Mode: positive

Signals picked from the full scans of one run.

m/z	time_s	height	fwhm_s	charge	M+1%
729.688	243	6.5e3	2	-	-
722.946	243	6.4e3	3	2	55
733.957	243	6.2e3	3	-	-
583.161	243	5.0e3	2	-	-
591.561	243	5.0e3	2	-	-
574.149	243	4.8e3	2	-	-
607.564	243	3.7e3	2	-	-
594.968	243	2.6e4	3	-	-
595.369	243	2.6e4	2	-	-
586.563	243	2.1e4	3	1	52
737.961	243	2.1e4	3	2	133
739.451	243	2.0e4	2	1	31
594.579	243	1.9e4	2	-	-
977.936	243	1.6e4	2	3	149
739.202	243	1.4e4	3	2	118
963.261	243	1.3e4	3	3	166
590.773	243	1.2e4	3	-	-
590.971	243	9.1e3	2	-	-
979.588	243	8.6e3	2	3	142
594.776	243	8.6e3	3	-	-
590.571	243	8.0e3	2	-	-
728.949	243	7.3e3	2	-	-
591.764	243	6.6e3	2	-	-
414.336	243	6.5e3	3	-	-
740.696	243	6.5e3	2	-	-
585.972	243	5.8e3	3	-	-
591.964	243	5.8e3	2	-	-
595.769	243	5.7e3	2	-	-
596.565	243	4.8e3	2	-	-
761.593	243	4.8e3	1	-	-
582.367	243	4.5e3	2	-	-
729.940	243	4.2e3	2	-	-
733.701	243	4.0e3	2	2	97
992.606	243	1.6e4	3	3	162
750.209	243	1.5e4	3	2	110
596.162	243	1.5e4	3	-	-
595.570	243	1.3e4	3	-	-
599.577	243	1.3e4	3	-	-
595.964	243	1.2e4	3	-	-
596.365	243	1.2e4	3	-	-
994.267	243	9.9e3	2	3	149
739.950	243	8.4e3	2	2	75
603.583	243	8.0e3	3	-	-
600.569	243	7.9e3	2	-	-
231.907	243	6.7e3	32	-	-
744.964	243	6.1e3	2	-	-
604.571	243	5.8e3	2	-	-
616.370	243	5.6e3	2	-	-
591.173	243	4.9e3	2	-	-
607.368	243	4.4e3	2	-	-
506.315	243	3.8e3	1	-	-
748.967	244	2.3e4	3	2	131
750.457	244	2.2e4	3	2	48
603.384	244	2.2e4	3	-	-
613.181	244	2.0e4	3	-	-
604.969	244	1.7e4	3	-	-
604.374	244	1.6e4	3	-	-
599.776	244	1.1e4	3	-	-
761.970	244	1.0e4	3	2	60
612.389	244	1.0e4	2	-	-
608.180	244	9.4e3	2	-	-
599.374	244	8.8e3	3	-	-
751.703	244	7.8e3	3	-	-
599.978	244	6.5e3	2	-	-
751.451	244	5.5e3	2	-	-
600.365	244	5.3e3	2	-	-
616.171	244	5.0e3	2	-	-
616.559	244	4.1e3	2	-	-
506.144	244	3.4e3	1	-	-
761.462	244	2.6e4	3	1	25
759.974	244	2.4e4	3	2	125
761.213	244	1.8e4	3	2	100
608.380	244	1.6e4	3	-	-
608.581	244	1.2e4	2	-	-
612.383	244	1.1e4	2	-	-
609.372	244	8.0e3	2	-	-
613.384	244	7.5e3	2	-	-
513.654	244	7.4e3	2	-	-
614.176	244	7.2e3	2	-	-
609.572	244	6.9e3	2	-	-
755.967	244	5.9e3	2	-	-
633.979	244	5.6e3	1	-	-
600.766	244	5.6e3	2	-	-
513.486	244	5.5e3	2	3	87
614.755	244	4.8e3	2	-	-
607.170	244	4.3e3	2	-	-
510.815	244	4.1e3	1	-	-
598.167	244	3.5e3	1	-	-
236.999	244	3.4e3	8	-	-
613.773	244	2.0e4	3	-	-
622.779	244	2.0e4	2	-	-
613.975	244	1.8e4	2	-	-
617.184	244	1.4e4	3	-	-
617.386	244	1.4e4	3	-	-
616.983	244	1.0e4	2	-	-
618.178	244	9.4e3	3	-	-
622.184	244	9.3e3	2	-	-
617.589	244	8.9e3	2	-	-
520.165	244	7.3e3	2	-	-
618.381	244	7.3e3	2	-	-
766.974	244	7.0e3	2	-	-
518.152	244	6.6e3	2	-	-
624.976	244	5.3e3	2	-	-
773.228	244	5.3e3	2	-	-
520.003	244	4.6e3	2	3	128
767.229	244	4.6e3	3	-	-
518.320	244	4.1e3	1	-	-
606.968	244	4.0e3	2	-	-
514.315	244	3.4e3	1	-	-
770.977	245	2.5e4	3	2	149
772.722	245	2.5e4	3	-	-
781.988	245	2.4e4	3	2	150
772.471	245	2.4e4	3	2	47
630.790	245	2.3e4	3	1	44
621.982	245	2.1e4	3	1	47
771.735	245	1.9e4	3	-	-
621.194	245	1.7e4	3	-	-
625.993	245	1.7e4	3	-	-
626.191	245	1.4e4	2	-	-
520.991	245	1.4e4	2	1	47
626.982	245	1.0e4	2	-	-
520.822	245	9.2e3	2	3	101
626.391	245	8.8e3	2	-	-
630.992	245	8.7e3	2	-	-
521.821	245	7.8e3	2	-	-
617.976	245	7.8e3	2	-	-
762.699	245	7.4e3	3	-	-
521.651	245	6.8e3	2	3	94
623.359	245	6.4e3	2	-	-
521.326	245	5.0e3	2	-	-
783.228	245	2.0e4	3	2	124
622.380	245	1.8e4	3	-	-
631.186	245	1.7e4	2	-	-
629.998	245	1.5e4	3	-	-
528.329	245	1.5e4	3	3	55
528.161	245	1.3e4	3	3	100
527.507	245	1.1e4	3	2	46
529.158	245	1.0e4	3	-	-
527.672	245	1.0e4	2	3	51
625.788	245	1.0e4	2	-	-
532.171	245	9.0e3	2	-	-
784.720	245	8.8e3	2	-	-
525.660	245	8.3e3	2	-	-
524.667	245	7.4e3	2	-	-
627.183	245	7.0e3	2	-	-
624.582	245	6.1e3	2	-	-
633.783	245	5.2e3	2	-	-
642.587	245	4.9e3	2	-	-
524.503	245	4.9e3	2	-	-
529.987	245	4.9e3	2	-	-
778.230	245	4.3e3	1	-	-
634.367	245	4.2e3	1	-	-
792.994	245	2.7e4	2	2	146
639.596	245	2.5e4	3	-	-
640.189	245	2.4e4	3	-	-
535.667	245	2.3e4	3	-	-
794.233	245	2.0e4	2	2	111
535.502	245	1.7e4	2	3	111
639.991	245	1.7e4	2	-	-
634.999	245	1.6e4	2	-	-
638.803	245	1.5e4	3	-	-
534.840	245	1.4e4	2	3	65
536.497	245	1.3e4	2	-	-
534.671	245	1.1e4	3	3	156
532.828	245	9.7e3	2	-	-
635.792	245	9.6e3	2	-	-
639.794	245	9.5e3	2	-	-
532.659	245	9.2e3	2	3	98
640.589	245	9.2e3	2	-	-
795.722	245	9.1e3	2	-	-
795.971	245	8.1e3	2	-	-
525.492	245	7.5e3	2	-	-
635.989	245	7.2e3	2	-	-
619.179	245	6.7e3	2	-	-
624.780	245	6.7e3	1	-	-
537.155	245	5.8e3	1	-	-
533.657	245	5.8e3	1	-	-
615.774	245	5.3e3	2	-	-
536.830	245	5.0e3	2	-	-
648.400	246	2.7e4	3	-	-
803.999	246	2.6e4	3	1	47
805.240	246	2.6e4	3	2	94
542.181	246	2.4e4	2	3	54
542.837	246	2.0e4	3	3	127
647.609	246	1.9e4	2	-	-
643.601	246	1.9e4	3	-	-
634.797	246	1.7e4	2	-	-
542.012	246	1.6e4	3	3	109
543.666	246	1.4e4	2	2	67
543.339	246	1.3e4	2	-	-
540.165	246	1.2e4	2	-	-
634.596	246	1.1e4	3	-	-
536.328	246	1.1e4	2	3	108
643.399	246	1.0e4	3	-	-
648.600	246	1.0e4	2	-	-
644.003	246	1.0e4	2	-	-
806.724	246	9.9e3	2	-	-
649.395	246	9.7e3	3	-	-
539.343	246	9.6e3	2	3	66
644.592	246	8.8e3	2	-	-
540.001	246	7.9e3	2	3	122
644.794	246	7.6e3	2	-	-
800.247	246	6.5e3	2	-	-
660.396	246	5.8e3	2	-	-
788.983	246	5.6e3	2	-	-
657.207	246	2.5e4	3	-	-
648.993	246	2.4e4	3	-	-
652.406	246	1.9e4	3	-	-
656.414	246	1.7e4	3	-	-
543.832	246	1.6e4	3	3	58
816.999	246	1.5e4	2	2	57
546.679	246	1.5e4	3	3	56
652.605	246	1.5e4	2	-	-
643.802	246	1.4e4	3	-	-
546.846	246	1.4e4	3	-	-
657.405	246	1.3e4	2	-	-
544.660	246	1.1e4	2	-	-
817.737	246	1.0e4	2	-	-
806.481	246	9.5e3	2	2	83
540.999	246	7.6e3	2	-	-
651.392	246	7.6e3	3	-	-
539.173	246	7.6e3	2	3	151
811.501	246	6.8e3	2	-	-
642.390	246	6.6e3	2	-	-
660.199	246	6.0e3	2	-	-
799.735	246	5.7e3	2	-	-
815.003	246	2.7e4	3	2	149
826.013	246	2.7e4	3	2	157
815.759	246	2.3e4	3	-	-
666.606	246	2.3e4	3	-	-
551.172	246	2.2e4	3	-	-
816.249	246	2.0e4	3	2	135
827.253	246	1.9e4	3	2	142
665.220	246	1.9e4	3	-	-
649.194	246	1.7e4	3	-	-
549.351	246	1.5e4	3	2	100
666.211	246	1.5e4	2	-	-
547.505	246	1.4e4	3	-	-
554.674	246	1.2e4	2	3	116
760.580	246	1.1e4	3	-	-
550.020	246	1.0e4	3	-	-
658.200	246	1.0e4	2	-	-
653.400	246	9.8e3	2	-	-
551.505	246	9.2e3	2	-	-
662.403	246	9.1e3	1	-	-
652.204	246	7.7e3	2	-	-
658.782	246	7.3e3	1	-	-
653.600	246	7.2e3	1	-	-
553.846	246	6.9e3	1	-	-
642.191	246	6.0e3	2	-	-
674.818	247	2.6e4	3	-	-
556.690	247	2.2e4	3	3	143
558.014	247	2.2e4	3	3	79
666.404	247	1.9e4	2	-	-
666.806	247	1.9e4	3	-	-
670.015	247	1.8e4	2	-	-
661.213	247	1.7e4	3	-	-
661.412	247	1.6e4	3	-	-
561.353	247	1.6e4	3	3	83
554.020	247	1.6e4	3	2	42
554.184	247	1.6e4	2	-	-
554.842	247	1.3e4	2	3	71
670.221	247	1.3e4	2	-	-
675.017	247	1.3e4	2	-	-
547.338	247	1.2e4	3	3	102
667.007	247	1.1e4	2	-	-
828.742	247	1.1e4	2	-	-
559.171	247	1.1e4	2	-	-
568.176	247	1.0e4	2	-	-
661.615	247	9.2e3	1	-	-
828.991	247	8.3e3	2	-	-
555.672	247	8.2e3	2	-	-
552.168	247	8.1e3	2	-	-
679.813	247	7.9e3	2	-	-
671.004	247	7.5e3	2	-	-
553.169	247	6.4e3	2	-	-
667.387	247	6.1e3	2	-	-
565.354	247	2.3e4	3	-	-
565.682	247	2.2e4	3	3	106
562.180	247	1.9e4	3	-	-
838.261	247	1.9e4	2	2	129
674.026	247	1.9e4	3	-	-
561.528	247	1.7e4	2	-	-
566.181	247	1.6e4	3	2	72
679.023	247	1.6e4	3	-	-
568.858	247	1.6e4	3	3	56
670.417	247	1.3e4	2	-	-
561.187	247	1.3e4	2	2	106
850.755	247	1.2e4	2	-	-
839.748	247	1.2e4	2	-	-
557.355	247	1.2e4	2	-	-
563.175	247	9.6e3	2	-	-
839.997	247	9.4e3	3	-	-
851.003	247	9.2e3	3	-	-
669.818	247	8.7e3	2	-	-
560.676	247	8.4e3	2	-	-
679.423	247	8.2e3	3	-	-
678.618	247	8.1e3	2	-	-
650.995	247	6.7e3	2	-	-
668.807	247	6.6e3	1	-	-
667.789	247	6.5e3	1	-	-
831.734	247	5.5e3	2	-	-
683.622	247	2.5e4	3	1	44
848.025	247	2.5e4	3	2	165
576.198	247	2.2e4	2	-	-
568.689	247	2.1e4	3	3	64
573.020	247	1.9e4	3	3	119
569.517	247	1.9e4	2	-	-
678.822	247	1.6e4	3	-	-
682.827	247	1.6e4	2	-	-
573.518	247	1.5e4	3	2	50
687.829	247	1.5e4	2	-	-
568.532	247	1.4e4	2	2	95
562.013	247	1.3e4	2	3	97
569.351	247	1.2e4	3	3	159
692.629	247	1.1e4	2	-	-
582.688	247	1.1e4	2	-	-
679.227	247	1.1e4	1	-	-
683.822	247	1.1e4	2	-	-
574.178	247	1.0e4	2	-	-
575.679	247	8.5e3	2	-	-
687.425	247	7.8e3	2	-	-
562.517	247	7.6e3	1	-	-
855.530	247	7.5e3	2	-	-
569.851	247	7.4e3	2	-	-
570.681	247	7.2e3	2	-	-
859.034	248	2.6e4	3	2	158
692.427	248	2.3e4	3	-	-
576.036	248	2.2e4	2	-	-
870.038	248	2.1e4	3	1	56
849.266	248	2.1e4	3	2	136
576.687	248	2.0e4	3	3	86
700.439	248	1.9e4	2	-	-
576.856	248	1.7e4	2	3	60
691.635	248	1.6e4	3	-	-
696.431	248	1.6e4	3	-	-
861.023	248	1.5e4	2	2	70
579.365	248	1.4e4	2	-	-
687.627	248	1.3e4	2	-	-
577.683	248	1.2e4	2	-	-
575.184	248	1.2e4	2	-	-
861.760	248	1.2e4	2	-	-
576.364	248	1.0e4	2	-	-
861.274	248	8.5e3	2	-	-
575.861	248	8.1e3	2	-	-
597.362	248	7.4e3	1	3	109
581.679	248	6.8e3	2	-	-
853.502	248	5.9e3	2	-	-
582.355	248	5.8e3	2	-	-
871.531	248	2.6e4	3	2	61
700.631	248	2.6e4	3	1	53
882.534	248	2.6e4	3	2	67
587.860	248	2.5e4	3	3	78
701.229	248	2.2e4	2	-	-
584.192	248	2.2e4	3	1	45
583.540	248	2.1e4	2	-	-
702.026	248	1.9e4	2	-	-
693.222	248	1.7e4	3	-	-
584.024	248	1.5e4	2	3	94
583.368	248	1.4e4	2	-	-
701.431	248	1.2e4	2	-	-
588.688	248	1.2e4	2	-	-
590.190	248	1.1e4	2	-	-
872.764	248	1.1e4	2	-	-
872.520	248	1.0e4	2	2	95
584.528	248	9.3e3	1	-	-
591.189	248	9.0e3	2	3	174
693.420	248	8.9e3	2	-	-
688.031	248	8.7e3	2	-	-
299.110	248	6.4e3	2	-	-
873.270	248	5.4e3	2	-	-
602.533	248	2.7e4	3	3	58
593.376	248	2.6e4	3	2	116
710.038	248	2.2e4	3	-	-
881.045	248	2.0e4	2	2	161
709.243	248	1.7e4	3	-	-
587.540	248	1.5e4	3	-	-
710.833	248	1.4e4	3	-	-
595.533	248	1.3e4	3	-	-
591.362	248	1.3e4	4	3	147
583.192	248	1.3e4	2	-	-
705.235	248	1.3e4	2	-	-
719.038	248	1.2e4	2	-	-
705.440	248	1.2e4	2	-	-
696.634	248	1.2e4	2	-	-
883.778	248	1.0e4	2	-	-
597.196	248	1.0e4	2	2	80
710.236	248	9.4e3	2	-	-
596.027	248	8.6e3	2	-	-
883.525	248	8.2e3	2	2	95
708.443	248	2.7e4	3	-	-
893.542	248	2.6e4	3	2	60
717.249	248	2.4e4	3	-	-
701.237	248	2.1e4	3	-	-
608.716	248	2.1e4	2	-	-
718.840	248	2.0e4	3	-	-
892.054	248	2.0e4	2	2	166
591.042	248	1.5e4	3	-	-
599.700	248	1.2e4	2	-	-
590.534	248	1.2e4	2	3	147
